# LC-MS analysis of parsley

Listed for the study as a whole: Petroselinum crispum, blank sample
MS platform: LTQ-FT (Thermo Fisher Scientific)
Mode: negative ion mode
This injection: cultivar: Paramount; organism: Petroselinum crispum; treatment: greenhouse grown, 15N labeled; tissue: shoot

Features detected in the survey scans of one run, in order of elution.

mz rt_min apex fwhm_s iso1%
797.3458 40.19 4.2e4 13 41
613.2146 40.19 1.8e4 13 32
969.4193 40.23 4.4e4 24 -
337.1508 40.23 4.3e4 17 17
1189.3841 40.23 4.1e4 15 56
793.2964 40.23 2.4e4 13 35
607.1889 40.23 2.3e4 19 18
581.6384 40.23 1.9e4 15 -
526.2455 40.23 1.8e4 17 -
650.0647 40.23 1.7e4 17 -
629.2455 40.27 7.8e4 17 30
973.4500 40.27 7.2e4 11 40
801.3765 40.27 3.8e4 11 31
971.4348 40.31 4.8e4 17 48
891.4085 40.31 2.1e4 10 35
371.1351 40.31 1.8e4 17 -
781.1470 40.34 6.8e4 13 29
551.1778 40.34 4.6e4 19 -
535.2039 40.34 3.6e4 30 24
635.1659 40.34 2.5e4 17 29
417.1408 40.34 1.8e4 17 -
843.3874 40.37 1.7e4 17 41
597.1466 40.41 2.7e4 15 26
593.2092 40.44 4.5e4 47 26
811.1940 40.44 3.0e4 15 41
367.1039 40.44 2.3e4 22 -
549.2197 40.44 1.7e4 46 -
603.1937 40.44 1.7e4 15 27
379.1613 40.48 9.7e4 15 15
647.2196 40.48 5.0e4 17 39
571.1675 40.48 2.5e4 15 22
397.1872 40.48 2.2e4 15 21
557.1880 40.48 2.1e4 17 24
619.1671 40.51 4.8e4 13 35
625.1414 40.51 3.9e4 13 29
369.1591 40.51 3.8e4 15 -
525.2196 40.55 5.6e4 20 -
681.2976 40.55 4.3e4 13 26
341.0882 40.55 2.6e4 9 -
341.1241 40.55 1.7e4 13 -
649.2353 40.59 6.0e4 15 29
683.2406 40.59 4.5e4 11 35
495.1149 40.59 2.1e4 18 28
565.1571 40.59 1.8e4 17 34
565.1779 40.62 7.7e4 24 24
537.1984 40.62 2.9e4 17 31
405.1772 40.62 2.4e4 15 29
521.1671 40.62 2.4e4 13 32
449.1671 40.62 2.4e4 18 -
573.1467 40.62 2.3e4 24 -
543.1362 40.66 8.8e4 17 20
341.1246 40.66 4.9e4 11 17
607.1887 40.66 4.6e4 17 23
499.1463 40.66 4.4e4 17 26
573.1831 40.66 3.3e4 17 25
1047.4288 40.66 1.9e4 15 49
923.2840 40.66 1.9e4 13 39
563.1988 40.66 1.8e4 17 -
1121.4091 40.66 1.8e4 11 49
581.6431 40.66 1.8e4 17 -
755.2047 40.66 1.7e4 13 -
801.2101 40.70 2.6e4 13 27
485.1671 40.70 1.8e4 15 -
589.1779 40.73 5.2e4 20 27
711.3450 40.73 3.6e4 44 -
511.1676 40.73 2.9e4 17 -
973.4504 40.73 2.4e4 15 46
849.3043 40.73 2.3e4 22 40
969.4190 40.73 2.2e4 15 54
581.6599 40.73 2.0e4 6 -
1007.3610 40.73 1.8e4 11 36
679.2827 40.73 1.7e4 19 46
415.1614 40.77 5.6e4 24 20
461.1671 40.77 4.8e4 15 21
1223.3868 40.77 2.1e4 13 62
467.1777 40.77 2.0e4 17 -
897.4339 40.77 2.0e4 11 43
387.2029 40.80 6.1e4 15 20
1245.3742 40.80 4.1e4 13 58
859.4186 40.80 2.9e4 13 40
899.3564 40.80 2.7e4 11 33
781.1243 40.80 2.5e4 15 -
803.3885 40.80 2.4e4 11 54
650.0523 40.80 1.8e4 29 -
526.2429 40.80 1.8e4 31 -
489.1045 40.84 4.1e4 15 27
737.1574 40.84 3.6e4 18 34
1169.3585 40.84 3.6e4 11 50
777.3200 40.84 2.5e4 13 36
523.2040 40.84 2.3e4 58 26
581.6355 40.84 2.0e4 26 -
531.1150 40.84 1.8e4 13 33
877.3716 40.87 7.2e4 20 44
823.3605 40.87 6.1e4 16 40
801.3552 40.87 6.0e4 11 41
707.3139 40.87 3.9e4 18 30
1143.3062 40.87 3.6e4 11 52
475.1286 40.87 2.6e4 28 -
1195.3021 40.87 2.0e4 11 56
487.0923 40.91 3.2e4 18 28
519.1725 40.91 2.9e4 43 27
629.2094 40.91 2.8e4 18 28
867.3514 40.91 1.8e4 20 36
875.3557 40.95 5.5e4 18 43
487.1463 40.95 5.4e4 16 19
1173.3534 40.95 3.4e4 9 53
526.2251 40.95 2.2e4 11 -
985.4137 40.95 1.9e4 9 54
650.0402 40.95 1.7e4 18 -
827.2976 40.99 9.2e4 11 40
679.3399 40.99 5.7e4 11 24
605.1521 40.99 5.1e4 14 35
445.2116 40.99 4.2e4 16 18
759.3088 40.99 3.6e4 18 42
593.2093 40.99 3.4e4 16 -
1225.3486 40.99 2.7e4 11 52
767.2045 40.99 2.4e4 14 31
567.2666 40.99 1.8e4 16 36
919.3460 41.03 1.9e4 16 40
779.3352 41.03 1.8e4 14 39
471.2452 41.06 6.6e4 16 18
525.2196 41.06 4.2e4 16 -
561.1831 41.06 2.5e4 18 30
923.3772 41.06 2.1e4 13 38
627.2513 41.06 1.8e4 16 -
629.2455 41.10 6.9e4 13 31
565.2508 41.10 4.7e4 27 26
365.1821 41.10 4.2e4 16 16
479.2139 41.10 1.8e4 16 -
503.1777 41.14 4.1e4 15 24
385.1145 41.14 3.6e4 21 -
973.4497 41.14 2.6e4 11 48
587.1625 41.14 2.2e4 20 35
971.4351 41.14 2.0e4 20 -
519.2453 41.14 2.0e4 29 24
811.1336 41.14 1.8e4 17 38
723.1780 41.17 5.6e4 15 29
519.1151 41.17 4.0e4 15 24
785.3456 41.17 2.8e4 15 43
767.1681 41.17 2.2e4 17 34
485.2246 41.17 2.0e4 17 -
543.1726 41.17 1.7e4 15 26
669.2617 41.21 8.0e4 27 29
631.2613 41.21 4.6e4 13 31
641.3035 41.21 3.3e4 15 -
623.2562 41.21 2.7e4 27 32
526.2155 41.21 1.9e4 13 -
875.3197 41.25 6.5e4 15 41
497.2245 41.25 3.1e4 19 22
773.2516 41.25 2.2e4 15 38
921.3260 41.25 1.8e4 20 38
613.2145 41.28 3.5e4 15 24
713.3610 41.28 3.1e4 41 -
505.1489 41.28 2.7e4 21 34
277.1297 41.28 2.3e4 25 -
757.2566 41.32 5.7e4 21 39
715.2461 41.32 4.5e4 12 32
733.2199 41.32 4.2e4 14 38
679.2825 41.32 2.2e4 21 31
667.2822 41.32 2.1e4 23 34
799.3041 41.32 2.1e4 14 -
697.2354 41.32 1.9e4 17 34
623.1986 41.35 3.0e4 20 33
1009.3196 41.35 1.9e4 10 46
607.2980 41.35 1.8e4 12 35
917.2941 41.35 1.7e4 18 51
853.3319 41.38 8.2e4 12 46
643.2249 41.38 7.8e4 16 26
843.2572 41.38 2.8e4 16 32
751.1864 41.38 2.6e4 16 42
959.3403 41.38 2.2e4 14 54
695.2197 41.38 2.1e4 16 34
627.2511 41.38 1.8e4 14 -
657.2403 41.38 1.7e4 14 34
841.2046 41.41 4.5e4 14 48
791.2622 41.41 3.2e4 14 42
829.2791 41.41 2.9e4 16 58
339.0856 41.45 8.4e4 21 16
561.2195 41.45 6.7e4 12 22
737.2878 41.45 3.6e4 12 31
373.1872 41.45 3.2e4 18 18
683.3137 41.45 2.9e4 12 32
857.4031 41.45 2.9e4 61 -
417.1772 41.45 2.9e4 20 23
387.1665 41.45 2.5e4 20 19
963.4083 41.45 2.1e4 14 53
737.1941 41.45 1.7e4 12 -
325.0933 41.48 5.8e4 10 -
487.1463 41.48 4.9e4 16 22
807.3301 41.48 2.9e4 14 43
755.2539 41.48 2.8e4 12 37
761.2668 41.48 2.7e4 14 34
1033.4339 41.48 2.5e4 16 56
763.3398 41.48 2.3e4 20 38
903.3147 41.48 2.1e4 10 31
925.3944 41.48 2.0e4 12 56
650.0265 41.48 2.0e4 28 -
817.4211 41.48 2.0e4 16 -
833.3452 41.52 8.1e4 12 39
741.2617 41.52 5.9e4 12 41
